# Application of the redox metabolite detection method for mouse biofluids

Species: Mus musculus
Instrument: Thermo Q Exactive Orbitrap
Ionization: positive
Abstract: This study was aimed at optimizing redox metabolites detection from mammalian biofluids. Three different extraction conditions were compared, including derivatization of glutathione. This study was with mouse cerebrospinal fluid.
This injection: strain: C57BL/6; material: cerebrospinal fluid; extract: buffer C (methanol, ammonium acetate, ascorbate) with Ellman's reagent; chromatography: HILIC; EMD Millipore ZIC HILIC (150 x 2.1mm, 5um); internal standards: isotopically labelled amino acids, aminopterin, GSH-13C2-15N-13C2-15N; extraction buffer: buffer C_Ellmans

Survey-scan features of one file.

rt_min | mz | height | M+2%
20.16 | 690.720 | 1.7e4 | -
20.18 | 462.820 | 1.1e5 | -
20.18 | 568.783 | 8.9e4 | -
20.18 | 224.912 | 5.2e4 | -
20.18 | 330.876 | 3.7e4 | -
20.18 | 630.783 | 3.4e4 | -
20.18 | 608.801 | 3.2e4 | -
20.18 | 668.734 | 2.8e4 | -
20.18 | 714.765 | 2.2e4 | -
20.21 | 418.856 | 4.0e4 | -
20.21 | 584.757 | 3.6e4 | -
20.21 | 562.766 | 3.0e4 | -
20.21 | 292.882 | 2.8e4 | -
20.21 | 252.889 | 2.4e4 | -
20.21 | 141.066 | 2.2e4 | -
20.21 | 124.076 | 2.0e4 | -
20.21 | 141.102 | 2.0e4 | -
20.23 | 518.786 | 3.4e4 | -
20.23 | 312.891 | 2.0e4 | -
20.26 | 412.822 | 7.3e4 | -
20.26 | 478.794 | 6.5e4 | -
20.26 | 139.050 | 5.1e4 | -
20.26 | 440.837 | 3.2e4 | -
20.26 | 268.902 | 3.0e4 | -
20.26 | 74.099 | 2.9e4 | -
20.26 | 362.897 | 2.8e4 | -
20.26 | 302.902 | 2.5e4 | -
20.26 | 117.102 | 2.0e4 | -
20.26 | 240.930 | 2.0e4 | -
20.28 | 146.925 | 1.0e5 | -
20.28 | 372.829 | 1.0e5 | -
20.28 | 334.873 | 5.1e4 | -
20.28 | 324.858 | 4.7e4 | -
20.28 | 430.822 | 2.6e4 | -
20.28 | 512.768 | 2.3e4 | -
20.31 | 350.847 | 3.6e4 | -
20.31 | 494.767 | 3.6e4 | -
20.31 | 98.984 | 3.2e4 | -
20.31 | 252.123 | 2.1e4 | -
20.31 | 144.102 | 2.1e4 | -
20.31 | 600.731 | 1.8e4 | -
20.33 | 434.830 | 2.3e4 | -
20.33 | 308.856 | 2.1e4 | -
20.33 | 234.149 | 1.7e4 | -
20.36 | 196.938 | 5.1e4 | -
20.36 | 428.796 | 4.3e4 | -
20.36 | 406.804 | 2.7e4 | -
20.36 | 198.923 | 2.3e4 | -
20.36 | 237.169 | 2.3e4 | -
20.38 | 268.863 | 4.4e4 | -
20.38 | 139.018 | 4.1e4 | -
20.38 | 390.830 | 3.5e4 | -
20.38 | 510.742 | 2.9e4 | -
20.38 | 150.121 | 2.1e4 | -
20.41 | 340.833 | 4.1e4 | -
20.41 | 573.220 | 3.0e4 | -
20.41 | 685.201 | 2.4e4 | -
20.41 | 446.796 | 2.3e4 | -
20.41 | 166.097 | 2.2e4 | -
20.41 | 129.066 | 1.9e4 | -
20.43 | 202.892 | 2.7e4 | -
20.46 | 404.777 | 4.2e4 | -
20.46 | 129.139 | 2.0e4 | -
20.46 | 145.931 | 1.9e4 | -
20.48 | 322.831 | 9.7e4 | -
20.48 | 388.803 | 6.2e4 | -
20.48 | 243.980 | 4.2e4 | -
20.48 | 366.821 | 2.6e4 | -
20.48 | 316.869 | 2.4e4 | -
20.48 | 223.096 | 1.8e4 | -
20.51 | 216.868 | 6.7e4 | -
20.51 | 298.813 | 5.9e4 | -
20.51 | 212.912 | 3.0e4 | -
20.51 | 324.830 | 2.2e4 | -
20.53 | 234.869 | 6.3e4 | -
20.53 | 156.945 | 5.1e4 | -
20.53 | 284.837 | 3.1e4 | -
20.53 | 238.891 | 2.5e4 | -
20.53 | 304.862 | 2.1e4 | -
20.56 | 94.930 | 1.2e5 | -
20.56 | 250.843 | 2.3e4 | -
20.56 | 420.798 | 2.1e4 | -
20.58 | 178.873 | 7.2e4 | -
20.58 | 338.806 | 5.1e4 | -
20.58 | 444.770 | 3.1e4 | -
20.58 | 218.891 | 2.7e4 | -
20.58 | 422.778 | 2.4e4 | -
20.58 | 354.826 | 2.0e4 | -
20.58 | 113.071 | 2.0e4 | -
20.58 | 96.928 | 1.8e4 | -
20.61 | 300.841 | 4.3e4 | -
20.61 | 466.778 | 1.8e4 | -
20.63 | 194.877 | 3.3e4 | -
20.63 | 316.815 | 2.8e4 | -
20.63 | 356.807 | 2.6e4 | -
20.63 | 141.102 | 2.0e4 | -
20.63 | 398.817 | 1.8e4 | -
20.66 | 202.917 | 6.2e4 | -
20.66 | 258.884 | 3.1e4 | -
20.66 | 300.811 | 2.2e4 | -
20.66 | 172.919 | 2.1e4 | -
20.66 | 125.038 | 1.8e4 | -
20.68 | 382.795 | 2.1e4 | -
20.68 | 234.134 | 1.9e4 | -
20.71 | 187.096 | 2.3e4 | -
20.73 | 328.874 | 2.8e4 | -
20.76 | 280.162 | 1.9e4 | -
20.83 | 414.006 | 1.2e5 | -
20.83 | 418.961 | 2.3e4 | -
20.83 | 201.160 | 1.8e4 | -
